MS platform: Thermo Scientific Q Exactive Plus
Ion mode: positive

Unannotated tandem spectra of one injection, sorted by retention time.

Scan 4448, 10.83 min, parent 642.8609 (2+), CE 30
(89.0597,45)
(102.0676,3)
(110.0362,20)
(131.0702,3)
(133.0858,37)
(149.0234,14)
(177.1121,14)
(193.0495,37)
(199.1252,3)
(221.1387,8)
(229.6517,4)
(237.0759,100)
(238.0793,8)
(281.1020,9)
(325.1281,4)
(369.1543,4)
(1048.6443,6)

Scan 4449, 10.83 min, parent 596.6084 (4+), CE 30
(164.1046,8)
(168.1070,18)
(175.0967,19)
(177.1122,100)
(184.1021,5)
(190.1207,12)
(191.0917,10)
(193.0495,27)
(199.1253,35)
(199.6268,7)
(207.6388,6)
(219.1232,9)
(221.1387,59)
(221.6404,7)
(228.1278,7)
(229.6533,7)
(235.1179,12)
(236.6411,8)
(237.0759,73)
(238.0791,6)
(243.1514,28)
(243.6523,6)
(250.1410,9)
(251.6646,10)
(256.1651,6)
(265.1654,21)
(272.1556,5)
(279.1440,5)
(281.1022,15)
(283.1758,8)
(309.1913,6)
(325.1285,7)
(327.2016,6)
(353.2167,8)
(371.2279,6)
(960.5958,6)

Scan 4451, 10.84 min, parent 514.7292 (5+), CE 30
(177.1122,100)
(178.1145,6)
(190.1203,8)
(199.1254,37)
(199.6268,6)
(207.6386,9)
(221.1386,59)
(221.6401,11)
(229.6517,14)
(243.1517,24)
(243.6525,6)
(251.6647,15)
(256.1640,6)
(265.1645,11)
(270.8404,11)
(271.1738,6)
(273.6777,9)
(283.1756,12)
(285.5158,13)
(295.6915,8)
(300.1909,12)
(305.8664,8)
(309.1919,7)
(314.8671,8)
(317.7049,6)
(320.5441,6)
(327.2008,7)
(328.7104,6)
(339.7174,8)
(353.2186,8)
(507.9182,8)
(508.1192,12)
(508.3194,8)
(547.3323,6)
(591.3632,7)
(635.3953,8)

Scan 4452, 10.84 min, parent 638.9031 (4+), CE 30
(177.1122,100)
(178.1153,7)
(199.1254,34)
(207.6387,12)
(221.1387,56)
(221.6402,10)
(229.6519,21)
(243.1519,22)
(243.6536,8)
(251.6649,21)
(265.1646,17)
(270.8409,8)
(273.6780,17)
(283.1750,12)
(285.5159,13)
(285.8508,8)
(295.6913,14)
(300.1913,11)
(305.8661,8)
(309.1920,7)
(314.8673,8)
(317.7045,8)
(320.5427,7)
(327.2003,7)
(335.2174,7)
(353.2160,8)
(630.3910,10)
(630.6418,17)
(630.8926,9)
(634.6486,22)
(634.8988,44)
(635.1496,25)
(635.3974,14)
(638.9082,12)
(772.8176,8)
(787.4940,7)

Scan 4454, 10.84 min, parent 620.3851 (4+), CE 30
(175.0965,16)
(177.1122,100)
(191.0914,7)
(193.0497,20)
(199.1253,28)
(207.6386,9)
(219.1232,7)
(221.1386,54)
(221.6398,7)
(229.6521,18)
(235.1178,9)
(237.0760,22)
(243.1516,18)
(251.6649,17)
(258.6544,9)
(265.1648,16)
(273.6779,13)
(280.6682,7)
(281.1024,11)
(283.1746,9)
(295.6920,8)
(309.1915,8)
(310.5269,6)
(325.1285,20)
(327.2011,7)
(353.2173,7)
(612.1248,10)
(612.3761,7)
(616.1309,17)
(616.3797,29)
(616.6302,17)
(616.8792,8)
(620.3869,19)
(733.4568,7)
(748.1274,7)
(762.8018,7)

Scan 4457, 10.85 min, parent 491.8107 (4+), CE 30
(146.0938,15)
(155.0989,23)
(164.1039,8)
(168.1067,10)
(175.0960,10)
(177.1122,100)
(199.1251,38)
(199.6272,6)
(205.1071,22)
(207.6390,9)
(221.1384,55)
(221.6391,10)
(229.6520,15)
(243.1517,24)
(243.6501,22)
(251.6646,12)
(265.1642,13)
(265.6624,17)
(273.6788,11)
(283.1754,11)
(287.6753,15)
(309.1922,7)
(309.6875,6)
(327.2030,8)
(353.2186,6)
(397.2427,5)
(415.2552,5)
(487.8055,6)
(547.3344,6)
(591.3664,12)
(635.3909,11)
(644.3940,5)
(649.7400,12)
(650.0704,8)
(657.4045,6)
(679.4138,8)

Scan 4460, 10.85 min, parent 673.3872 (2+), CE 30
(102.0676,3)
(110.0363,17)
(117.0910,3)
(133.0859,39)
(149.0235,25)
(177.1121,13)
(193.0496,100)
(194.0529,7)
(221.1386,5)
(229.6517,4)
(237.0759,84)
(238.0794,8)
(251.6650,3)
(273.6777,3)
(281.1022,10)
(325.1283,6)
(369.1545,5)
(655.8701,3)
(664.8754,11)
(665.3765,6)
(673.3886,23)
(1092.6740,6)
(1136.7056,3)

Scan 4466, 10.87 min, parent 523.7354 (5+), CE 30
(190.1203,13)
(199.1254,63)
(199.6268,12)
(207.6384,18)
(221.1387,100)
(221.6405,16)
(229.6520,26)
(243.1516,39)
(251.6650,24)
(265.1647,28)
(270.8396,14)
(273.6786,22)
(283.1754,20)
(285.5163,24)
(295.6914,20)
(300.1915,15)
(300.5260,10)
(305.8667,10)
(309.1916,14)
(314.8669,15)
(317.7042,19)
(320.5428,10)
(327.2009,11)
(328.7106,11)
(335.2179,12)
(350.7238,10)
(353.2184,12)
(397.2429,11)
(516.7264,13)
(516.9249,22)
(517.1248,15)
(520.3328,14)
(591.3664,12)
(612.8813,9)
(634.7296,10)
(635.3914,13)

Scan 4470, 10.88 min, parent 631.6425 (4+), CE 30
(175.0965,15)
(177.1123,100)
(178.1155,7)
(199.1255,31)
(207.6389,8)
(219.1240,7)
(221.1387,49)
(221.6399,7)
(229.6519,15)
(235.1176,9)
(236.6419,9)
(243.1521,17)
(251.6655,19)
(258.6547,9)
(265.1640,14)
(270.8406,8)
(273.6776,15)
(280.6675,9)
(283.1755,11)
(300.1903,8)
(309.1913,8)
(325.2025,7)
(353.2179,8)
(622.8848,10)
(623.1296,13)
(623.3848,8)
(627.1356,31)
(627.3863,50)
(627.6363,23)
(627.8854,8)
(631.6423,25)
(748.1281,9)
(762.8013,10)
(763.1372,7)
(777.1410,7)
(826.4966,7)

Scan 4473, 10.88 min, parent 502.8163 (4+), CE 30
(146.0940,17)
(155.0992,21)
(168.1077,8)
(175.0967,12)
(177.1124,100)
(177.6141,6)
(178.1156,8)
(199.1255,37)
(205.1074,22)
(207.6390,8)
(221.1387,56)
(221.6381,11)
(229.6522,17)
(243.1515,22)
(243.6499,21)
(251.6652,14)
(265.1644,16)
(265.6626,21)
(270.8402,7)
(273.6783,8)
(283.1742,11)
(285.5157,7)
(287.6757,10)
(309.6895,8)
(327.2029,7)
(353.2164,7)
(487.3060,7)
(498.5605,7)
(547.3360,7)
(591.3671,13)
(635.3910,12)
(664.4114,13)
(664.7475,11)
(665.0806,7)
(679.4152,8)
(723.4431,7)

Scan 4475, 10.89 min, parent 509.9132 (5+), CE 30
(175.0967,9)
(177.1123,100)
(177.6143,7)
(178.1156,6)
(190.1201,12)
(199.1255,48)
(199.6281,9)
(207.6390,7)
(212.1336,3)
(219.1232,3)
(221.1387,60)
(221.6404,9)
(222.1423,6)
(229.6519,7)
(239.1494,5)
(243.1521,26)
(243.6525,8)
(250.4898,5)
(251.6658,6)
(265.1653,17)
(270.8410,4)
(273.6791,3)
(283.1756,12)
(285.5160,6)
(285.8485,3)
(287.1779,4)
(309.1909,9)
(327.2033,9)
(353.2185,3)
(371.2284,9)
(415.2525,4)
(459.2824,6)
(503.3086,6)
(591.3630,5)
(608.3811,4)
(767.4642,3)

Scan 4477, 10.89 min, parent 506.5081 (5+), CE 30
(175.0969,8)
(177.1123,94)
(177.6141,7)
(178.1156,5)
(190.1206,7)
(197.6253,3)
(199.1254,36)
(199.6280,8)
(207.0656,100)
(208.0692,12)
(221.1389,44)
(221.6397,6)
(229.6525,3)
(239.1497,4)
(243.1519,12)
(265.1650,9)
(283.1767,9)
(309.1919,5)
(327.2013,9)
(371.2283,6)
(415.2553,5)
(459.2799,5)
(489.2330,18)
(490.2383,5)
(503.3094,4)
(547.3359,3)
(591.3580,3)
(635.3868,3)

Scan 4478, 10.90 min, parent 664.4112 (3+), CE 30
(149.0236,14)
(155.0996,7)
(175.0967,6)
(177.1123,43)
(193.0499,36)
(199.1256,14)
(205.1074,15)
(207.6387,9)
(221.1387,27)
(221.6380,6)
(229.6520,14)
(237.0762,100)
(238.0800,5)
(243.1516,10)
(243.6499,14)
(251.6648,12)
(265.1646,6)
(265.6627,8)
(273.6784,9)
(281.1024,13)
(283.1754,6)
(287.6766,6)
(325.1289,6)
(649.4049,14)
(649.7384,10)
(658.7371,18)
(659.0717,13)
(659.4048,7)
(664.4126,51)
(811.4907,7)
(833.5105,5)
(841.5225,6)
(855.5238,6)
(863.5358,5)
(877.5349,6)
(1092.6738,10)

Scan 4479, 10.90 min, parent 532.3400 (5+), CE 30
(190.1203,11)
(199.1254,61)
(199.6271,11)
(207.6389,20)
(221.1389,100)
(221.6409,15)
(229.6523,33)
(239.1487,11)
(243.1517,38)
(243.6541,10)
(251.6647,31)
(265.1644,29)
(273.6783,30)
(283.1758,15)
(285.5158,18)
(291.1918,10)
(295.6915,14)
(300.1920,13)
(309.1923,14)
(314.8668,15)
(317.7055,14)
(328.7111,13)
(339.7175,12)
(353.2180,14)
(525.5314,13)
(525.7310,39)
(525.9329,18)
(526.1342,13)
(529.1364,11)
(547.3334,9)
(591.3641,11)
(608.3870,10)
(612.8846,10)
(635.3945,14)
(649.7391,12)
(652.4126,11)

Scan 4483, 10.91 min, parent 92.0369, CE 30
(52.0189,100)
(57.9550,27)
(89.0021,64)

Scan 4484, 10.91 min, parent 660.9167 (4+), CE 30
(199.1255,58)
(207.6389,30)
(221.1389,95)
(221.6408,16)
(229.6518,46)
(243.1519,39)
(251.6646,40)
(265.1654,22)
(270.8402,16)
(273.6780,36)
(283.1756,18)
(285.5164,23)
(295.6913,20)
(300.1908,16)
(305.8668,22)
(309.1924,16)
(314.8663,13)
(317.7044,20)
(320.5427,15)
(327.2019,13)
(335.2184,13)
(353.2165,16)
(652.4077,24)
(652.6562,40)
(652.9050,21)
(656.6633,52)
(656.9122,100)
(657.1617,68)
(657.4116,36)
(660.9199,47)
(772.8175,16)
(787.4932,15)
(802.1696,16)
(816.8431,15)
(819.5116,15)
(855.5217,14)

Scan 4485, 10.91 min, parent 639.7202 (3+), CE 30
(133.0860,100)
(134.0894,4)
(146.0937,9)
(147.0650,5)
(155.0992,8)
(175.0965,9)
(177.1123,56)
(178.1157,4)
(191.0910,6)
(199.1254,9)
(199.6270,4)
(205.1072,13)
(207.6387,6)
(219.1231,4)
(221.1392,29)
(229.6524,10)
(236.6413,7)
(243.1518,10)
(243.6507,7)
(251.6649,9)
(265.1647,8)
(265.6629,6)
(273.6791,8)
(280.6666,4)
(283.1754,4)
(285.5154,5)
(295.6910,4)
(353.2174,4)
(619.0388,4)
(624.7139,9)
(625.0480,8)
(634.0468,13)
(634.3823,9)
(634.7166,4)
(639.7214,62)
(840.4960,5)

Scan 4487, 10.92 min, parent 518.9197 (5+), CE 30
(178.1161,12)
(190.1200,17)
(193.0499,8)
(199.1254,74)
(199.6273,17)
(207.6393,8)
(212.1331,6)
(219.1233,6)
(221.1389,100)
(221.6410,20)
(222.1414,7)
(229.6516,13)
(237.0765,11)
(239.1490,8)
(243.1519,41)
(243.6535,9)
(250.4904,4)
(251.6656,13)
(265.1649,27)
(270.8396,6)
(271.1742,6)
(273.6778,6)
(283.1759,19)
(287.1764,6)
(299.0621,9)
(309.1906,12)
(327.2015,13)
(353.2174,13)
(371.2283,15)
(397.2422,7)
(415.2551,8)
(459.2812,7)
(547.3408,5)
(591.3630,7)
(635.3832,6)
(723.4416,6)

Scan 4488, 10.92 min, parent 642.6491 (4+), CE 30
(177.1123,100)
(178.1149,8)
(193.0496,25)
(199.1256,30)
(199.6265,8)
(207.6389,11)
(219.1232,8)
(221.1388,54)
(229.6522,15)
(235.1182,9)
(237.0762,30)
(243.1520,18)
(251.6650,20)
(258.6543,8)
(265.1654,14)
(270.8404,11)
(273.6787,13)
(280.6684,8)
(281.1021,14)
(283.1751,12)
(295.6911,8)
(309.1913,8)
(325.1291,21)
(325.2007,8)
(327.2013,9)
(353.2169,8)
(633.8845,8)
(634.1406,10)
(634.3896,8)
(638.1432,35)
(638.3933,46)
(638.6436,32)
(638.8939,16)
(642.6491,33)
(777.4784,8)
(792.1548,12)

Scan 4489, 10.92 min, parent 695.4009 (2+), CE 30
(110.0363,20)
(117.0909,4)
(131.0704,3)
(133.0860,36)
(149.0236,23)
(177.1123,12)
(193.0498,77)
(194.0532,6)
(221.1388,5)
(229.6521,4)
(237.0761,100)
(238.0795,8)
(251.6653,3)
(281.1026,11)
(325.1288,6)
(369.1542,5)
(413.1800,3)
(677.8802,4)
(686.8881,12)
(687.3905,7)
(695.4020,27)
(1136.6998,7)

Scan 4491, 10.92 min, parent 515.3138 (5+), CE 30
(177.1122,100)
(177.6139,7)
(178.1160,8)
(190.1201,8)
(199.1254,53)
(199.6264,8)
(219.1236,5)
(221.1388,53)
(221.6407,6)
(222.1423,4)
(239.1489,5)
(243.1517,14)
(243.6534,5)
(251.6649,3)
(265.1646,12)
(283.1749,11)
(309.1916,7)
(327.2016,10)
(353.2183,5)
(371.2273,8)
(397.2431,3)
(415.2527,8)
(459.2810,5)
(503.3067,5)
(547.3325,3)

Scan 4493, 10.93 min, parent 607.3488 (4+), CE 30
(175.0967,12)
(176.0760,25)
(177.1121,57)
(180.1019,58)
(193.0497,54)
(198.0886,9)
(199.1250,17)
(221.1384,26)
(235.1181,9)
(237.0759,44)
(265.1649,7)
(281.1019,76)
(283.1755,9)
(287.1407,14)
(295.1459,8)
(303.1707,52)
(304.1726,7)
(305.1510,22)
(317.1592,11)
(325.1278,45)
(325.6718,8)
(347.6866,10)
(369.1545,31)
(369.6996,15)
(391.7133,17)
(413.1817,17)
(413.7271,17)
(435.7388,10)
(457.7526,11)
(479.7638,8)
(590.3232,18)
(590.8197,7)
(598.8361,100)
(599.3369,31)
(607.3531,51)
(888.4815,8)

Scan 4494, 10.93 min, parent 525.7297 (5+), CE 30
(190.1197,10)
(191.0914,8)
(193.0498,8)
(199.1252,51)
(199.6271,8)
(205.1075,10)
(207.6388,15)
(221.1389,100)
(221.6406,25)
(229.6522,24)
(243.1519,40)
(243.6521,12)
(251.6647,28)
(265.1649,35)
(265.6638,16)
(270.8398,10)
(273.6777,17)
(274.1807,10)
(283.1752,18)
(285.5151,14)
(285.8506,10)
(300.1917,12)
(309.1909,12)
(314.8668,14)
(317.7036,12)
(327.2013,9)
(339.7162,9)
(353.2170,15)
(503.3081,8)
(521.0698,8)
(547.3342,9)
(591.3605,9)
(635.3884,10)
(652.4098,9)
(679.4185,10)
(872.5436,8)

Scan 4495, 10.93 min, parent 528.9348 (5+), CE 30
(190.1200,13)
(199.1252,71)
(199.6264,13)
(207.6382,14)
(212.1338,8)
(219.1230,10)
(221.1388,100)
(221.6397,16)
(229.6531,29)
(243.1520,34)
(243.6518,10)
(251.6647,28)
(252.1663,10)
(256.1634,9)
(265.1646,36)
(270.8407,21)
(273.6776,16)
(283.1747,18)
(285.5155,19)
(285.8491,12)
(291.1921,10)
(295.6906,15)
(300.1918,16)
(309.1910,14)
(314.8669,13)
(317.7050,9)
(320.5421,13)
(327.2013,14)
(353.2183,13)
(371.2279,11)
(415.2535,8)
(547.3326,10)
(612.8845,9)
(635.3902,12)
(652.4102,8)
(696.4409,12)

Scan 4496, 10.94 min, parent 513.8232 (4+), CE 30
(144.1018,7)
(146.0938,16)
(155.0991,19)
(164.1043,10)
(168.1070,10)
(175.0965,10)
(177.1121,100)
(177.6135,7)
(178.1161,7)
(199.1253,40)
(205.1073,20)
(207.6388,8)
(221.1387,55)
(221.6391,13)
(229.6518,14)
(243.1515,24)
(243.6500,23)
(249.1335,9)
(251.6647,16)
(265.1649,15)
(265.6623,20)
(270.8400,7)
(273.6773,8)
(283.1757,11)
(287.6756,18)
(309.1916,8)
(309.6889,10)
(329.8728,7)
(509.5665,11)
(509.8187,11)
(591.3618,8)
(635.3896,15)
(657.4059,8)
(679.0876,7)
(679.4195,18)
(723.4399,8)

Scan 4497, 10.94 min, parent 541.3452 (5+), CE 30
(190.1199,13)
(199.1253,64)
(199.6275,13)
(207.6387,19)
(221.1386,100)
(221.6403,19)
(229.6519,34)
(243.1514,39)
(251.6645,27)
(256.1649,14)
(265.1647,32)
(270.8393,18)
(273.6778,25)
(283.1751,17)
(285.5150,20)
(295.6912,18)
(300.1909,18)
(300.5245,11)
(305.8670,15)
(309.1909,12)
(314.8668,18)
(317.7047,14)
(320.5424,13)
(327.1994,11)
(329.5428,11)
(339.7166,12)
(353.2174,14)
(534.3361,25)
(534.5363,39)
(534.7375,22)
(537.7405,13)
(537.9391,16)
(538.1407,15)
(608.3827,13)
(635.3905,17)
(652.4072,10)

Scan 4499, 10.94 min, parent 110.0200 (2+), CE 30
(52.1669,59)
(57.7738,61)
(60.1502,78)
(69.8574,100)
(75.6943,71)
(76.3626,69)
(81.3585,69)
(97.4223,81)
(166.8366,75)

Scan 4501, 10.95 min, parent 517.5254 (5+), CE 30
(177.6144,8)
(178.1156,12)
(190.1203,12)
(191.0919,13)
(193.0505,15)
(199.1255,80)
(199.6273,10)
(207.6389,9)
(219.1237,14)
(221.1386,100)
(221.6404,21)
(222.1416,8)
(229.6520,14)
(235.1178,22)
(236.6429,8)
(237.0759,28)
(243.1524,33)
(243.6532,9)
(250.1409,9)
(251.6653,18)
(258.6554,12)
(265.1653,33)
(270.8406,13)
(273.6783,10)
(280.6693,12)
(283.1763,20)
(285.5150,12)
(309.1907,15)
(319.5250,11)
(325.2008,13)
(327.2029,19)
(353.2180,10)
(371.2287,12)
(510.9141,10)
(684.0781,9)
(772.3679,10)

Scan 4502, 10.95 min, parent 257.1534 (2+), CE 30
(55.0549,16)
(60.0814,33)
(67.0548,22)
(69.0704,26)
(79.0546,9)
(81.0702,31)
(83.0858,8)
(85.0286,100)
(88.0395,37)
(91.0542,7)
(93.0699,9)
(95.0856,25)
(97.1013,8)
(105.0699,13)
(107.0492,13)
(107.0855,7)
(109.1013,13)
(119.0856,8)
(121.0648,6)
(133.0649,10)
(133.1011,6)
(135.0807,6)
(144.1021,13)
(147.5887,29)
(154.5966,30)
(161.6044,21)
(162.1129,50)
(168.6122,24)
(175.6201,9)
(270.1701,5)
(282.1703,7)
(284.1853,5)
(296.1861,9)
(298.2023,6)
(324.2172,6)
(426.2675,10)

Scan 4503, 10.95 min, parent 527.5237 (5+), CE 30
(190.1200,13)
(199.1255,70)
(199.6276,16)
(207.6390,8)
(212.1331,5)
(219.1231,5)
(221.1387,100)
(221.6406,19)
(222.1413,5)
(229.6523,12)
(239.1493,4)
(243.1516,38)
(243.6538,12)
(251.6652,10)
(256.1646,6)
(265.1644,24)
(265.6661,4)
(270.8403,8)
(273.6780,8)
(279.8413,4)
(283.1754,20)
(285.5158,6)
(287.1787,6)
(300.1920,6)
(309.1912,10)
(327.2015,13)
(329.5427,4)
(353.2180,7)
(371.2276,12)
(397.2442,8)
(415.2548,10)
(459.2800,9)
(503.3083,6)
(547.3344,9)
(591.3603,6)
(635.3885,6)

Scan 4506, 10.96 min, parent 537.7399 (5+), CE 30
(190.1204,11)
(199.1254,59)
(199.6272,12)
(207.6396,15)
(221.1388,100)
(221.6398,20)
(229.6526,25)
(243.1517,49)
(243.6534,12)
(251.6649,34)
(256.1640,14)
(265.1646,33)
(270.8400,14)
(271.1763,7)
(273.6774,18)
(283.1761,13)
(285.5164,16)
(285.8505,10)
(295.6908,15)
(300.1922,14)
(305.8671,7)
(306.6965,7)
(309.1921,14)
(314.8655,11)
(327.2018,14)
(329.5429,8)
(339.7174,9)
(353.2173,11)
(371.2277,10)
(397.2425,9)
(459.2816,9)
(591.3624,10)
(608.3854,7)
(635.3923,13)
(652.4133,8)
(679.4192,8)

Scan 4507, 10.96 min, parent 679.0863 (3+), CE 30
(146.0938,7)
(149.0236,18)
(155.0996,9)
(175.0966,6)
(177.1124,55)
(178.1155,5)
(193.0499,43)
(199.1254,17)
(205.1077,9)
(207.6383,6)
(221.1388,31)
(221.6400,6)
(229.6522,9)
(237.0761,100)
(238.0793,13)
(243.1523,13)
(243.6509,7)
(251.6658,10)
(265.1646,7)
(265.6640,6)
(270.8415,5)
(273.6781,9)
(281.1025,23)
(282.1053,4)
(283.1747,6)
(287.6774,4)
(295.6920,5)
(309.1909,4)
(325.1290,7)
(327.2032,4)
(369.1563,4)
(664.0828,6)
(673.4131,8)
(673.7463,8)
(679.0869,30)
(855.5323,5)

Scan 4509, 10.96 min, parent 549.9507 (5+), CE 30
(190.1201,17)
(199.1254,69)
(199.6268,14)
(207.0656,14)
(207.6387,20)
(221.1388,100)
(221.6405,18)
(229.6522,31)
(243.1519,41)
(243.6531,15)
(251.6649,34)
(265.1649,37)
(270.8401,14)
(273.6785,20)
(283.1755,18)
(285.5158,17)
(295.6919,19)
(300.1924,17)
(305.8668,13)
(309.1917,16)
(314.8672,17)
(317.7047,21)
(317.9562,12)
(327.2029,14)
(328.7111,16)
(353.2183,13)
(543.1422,19)
(543.3414,41)
(543.5429,32)
(546.5453,17)
(546.7480,15)
(546.9455,19)
(547.1456,14)
(547.3416,12)
(635.3922,16)
(679.4178,14)

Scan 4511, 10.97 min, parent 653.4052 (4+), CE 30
(191.0915,20)
(193.0507,21)
(199.1258,58)
(207.6395,21)
(219.1228,19)
(221.1389,100)
(221.6400,19)
(229.6519,36)
(235.1173,17)
(236.6414,22)
(243.1519,40)
(251.6650,31)
(258.6543,32)
(265.1647,20)
(273.6786,20)
(280.6677,18)
(283.1748,22)
(295.6898,18)
(309.0969,17)
(310.1030,21)
(325.2024,19)
(327.2018,16)
(339.8760,20)
(353.2171,15)
(636.2985,15)
(639.3863,24)
(645.1390,21)
(645.3906,15)
(648.7271,26)
(649.1501,62)
(649.3995,83)
(649.6487,40)
(649.9010,22)
(653.4117,71)
(792.1567,19)
(826.5040,16)

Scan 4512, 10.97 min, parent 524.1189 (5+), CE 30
(190.1201,12)
(199.1253,65)
(205.1075,30)
(207.6390,14)
(221.1386,100)
(221.6394,18)
(229.6524,20)
(239.1490,10)
(243.1518,37)
(243.6499,26)
(251.6645,15)
(265.1645,24)
(265.6628,25)
(273.6781,11)
(283.1753,20)
(285.5173,11)
(287.6761,18)
(300.1908,10)
(309.1918,12)
(327.2013,16)
(329.8745,11)
(503.3066,11)
(509.3165,14)
(509.5683,10)
(520.5737,46)
(520.8243,37)
(521.0756,15)
(591.3622,14)
(635.0593,13)
(635.3910,23)
(657.4039,15)
(679.4119,22)
(693.7653,15)
(694.0972,17)
(701.4295,14)
(723.4374,16)

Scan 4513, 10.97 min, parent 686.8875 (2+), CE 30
(97.4213,4)
(97.4275,4)
(102.0674,7)
(103.0391,9)
(110.0363,37)
(110.5377,4)
(113.0594,3)
(117.0913,10)
(124.0808,5)
(131.0703,10)
(133.0859,72)
(146.0938,5)
(149.0235,23)
(175.0973,4)
(177.1122,27)
(193.0498,53)
(194.0529,4)
(199.1249,6)
(221.1385,18)
(229.6517,7)
(237.0760,100)
(238.0791,10)
(243.1517,5)
(251.6630,4)
(255.0862,5)
(265.1646,5)
(273.6788,3)
(281.1022,51)
(282.1060,5)
(283.1761,3)
(325.1282,12)
(327.2018,4)
(369.1536,6)
(1092.6697,3)
(1119.6677,4)
(1136.6775,4)

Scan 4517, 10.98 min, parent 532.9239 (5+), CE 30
(190.1198,13)
(193.0498,5)
(197.6252,6)
(199.1254,81)
(199.6269,14)
(207.0658,10)
(207.6395,5)
(212.1334,6)
(219.1232,6)
(221.1387,100)
(221.6405,20)
(222.1412,6)
(229.6516,5)
(235.8143,5)
(237.0758,7)
(239.1485,7)
(243.1516,28)
(243.6527,7)
(250.4892,6)
(251.6642,6)
(265.1650,27)
(279.8408,4)
(283.1754,20)
(287.1772,4)
(309.1899,11)
(327.2018,17)
(353.2185,9)
(371.2283,15)
(397.2438,7)
(415.2558,12)
(459.2806,9)
(503.3052,6)
(547.3327,7)
(591.3550,4)
(635.3858,5)
(679.4123,5)

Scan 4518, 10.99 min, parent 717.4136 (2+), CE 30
(110.0362,21)
(133.0858,32)
(149.0234,16)
(177.1122,11)
(193.0495,49)
(194.0532,3)
(221.1383,4)
(237.0759,100)
(238.0793,8)
(281.1022,10)
(325.1283,5)
(369.1544,5)
(699.8957,4)
(708.9013,10)
(709.4017,5)
(717.4142,29)
(1180.7263,6)

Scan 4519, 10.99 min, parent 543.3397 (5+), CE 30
(190.1197,11)
(199.1254,73)
(199.6271,10)
(207.6385,14)
(219.1225,9)
(221.1387,100)
(221.6402,13)
(229.6522,31)
(243.1514,44)
(243.6536,7)
(251.6650,22)
(256.1639,8)
(265.1651,27)
(270.8398,13)
(273.6782,19)
(283.1744,19)
(285.5164,17)
(295.6898,11)
(300.1898,13)
(309.1905,11)
(314.8678,10)
(317.7058,6)
(327.2019,12)
(353.2175,15)
(371.2282,10)
(397.2426,7)
(533.7290,8)
(537.1312,11)
(540.5380,9)
(540.7359,11)
(547.3342,7)
(591.3675,7)
(635.3877,7)
(679.4197,8)
(696.4395,9)
(723.4418,6)

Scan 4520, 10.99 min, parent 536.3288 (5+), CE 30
(190.1205,17)
(199.1254,79)
(199.6270,20)
(205.1076,9)
(207.6387,10)
(212.1335,8)
(219.1234,9)
(221.1388,100)
(221.6399,20)
(229.6521,16)
(239.1491,8)
(243.1520,44)
(243.6514,13)
(251.6648,17)
(256.1643,8)
(265.1650,32)
(265.6629,12)
(270.8404,11)
(273.6777,9)
(283.1753,21)
(285.5154,8)
(287.6756,7)
(309.1911,13)
(327.2014,14)
(353.2184,11)
(371.2284,13)
(385.3100,19)
(397.2457,7)
(415.2544,12)
(459.2789,7)
(520.5757,7)
(531.8314,11)
(591.3613,9)
(635.3906,15)
(679.4150,10)
(723.4419,9)
